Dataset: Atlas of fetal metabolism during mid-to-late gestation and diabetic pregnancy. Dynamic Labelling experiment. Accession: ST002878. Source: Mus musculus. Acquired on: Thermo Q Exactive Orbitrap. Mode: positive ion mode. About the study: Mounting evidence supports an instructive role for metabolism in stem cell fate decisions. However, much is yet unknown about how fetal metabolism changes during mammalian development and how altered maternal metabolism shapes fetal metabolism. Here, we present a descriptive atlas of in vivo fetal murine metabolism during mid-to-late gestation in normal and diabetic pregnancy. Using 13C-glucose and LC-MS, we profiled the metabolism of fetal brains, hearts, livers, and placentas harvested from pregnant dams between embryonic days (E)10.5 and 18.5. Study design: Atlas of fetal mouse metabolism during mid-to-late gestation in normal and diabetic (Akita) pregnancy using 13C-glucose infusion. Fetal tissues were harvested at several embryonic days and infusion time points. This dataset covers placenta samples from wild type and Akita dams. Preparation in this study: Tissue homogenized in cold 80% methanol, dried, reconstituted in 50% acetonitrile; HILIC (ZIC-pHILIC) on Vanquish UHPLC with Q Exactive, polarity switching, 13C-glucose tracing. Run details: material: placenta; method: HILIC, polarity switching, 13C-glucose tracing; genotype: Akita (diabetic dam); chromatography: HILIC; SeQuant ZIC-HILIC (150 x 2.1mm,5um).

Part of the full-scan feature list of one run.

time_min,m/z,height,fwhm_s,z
5.48,290.158,3.0e4,27,-
5.48,257.073,2.8e4,20,-
5.48,260.196,1.8e4,24,-
5.48,279.100,1.5e4,21,-
5.48,198.123,1.4e4,23,-
5.48,174.049,1.1e4,17,-
5.48,140.959,8.6e3,14,-
5.48,162.997,8.3e3,47,-
5.48,151.111,5.7e3,30,-
5.48,112.119,4.8e3,17,-
5.48,100.039,3.9e3,21,-
5.54,84.081,6.7e4,20,-
5.54,188.054,6.2e4,17,-
5.54,288.202,5.9e4,23,-
5.54,200.121,1.8e4,23,-
5.54,145.105,1.1e4,47,-
5.54,109.065,1.0e4,47,-
5.54,350.100,9.7e3,21,-
5.54,256.262,7.8e3,47,-
5.54,123.117,7.4e3,47,-
5.54,146.165,7.2e3,47,-
5.54,108.081,6.9e3,40,-
5.54,134.117,6.6e3,23,-
5.54,190.034,5.2e3,23,-
5.54,135.080,4.7e3,27,-
5.54,274.091,4.6e3,13,-
5.54,197.153,3.7e3,20,-
5.59,203.138,7.8e4,27,1
5.59,204.062,5.9e4,13,-
5.59,158.117,5.7e4,43,-
5.59,121.064,3.8e4,13,-
5.59,188.035,3.5e4,13,-
5.59,180.068,3.3e4,13,-
5.59,149.026,3.0e4,13,-
5.59,198.088,2.8e4,23,-
5.59,262.090,2.3e4,17,-
5.59,270.118,2.2e4,23,-
5.59,91.054,2.1e4,53,-
5.59,137.059,1.7e4,10,-
5.59,189.073,1.5e4,20,-
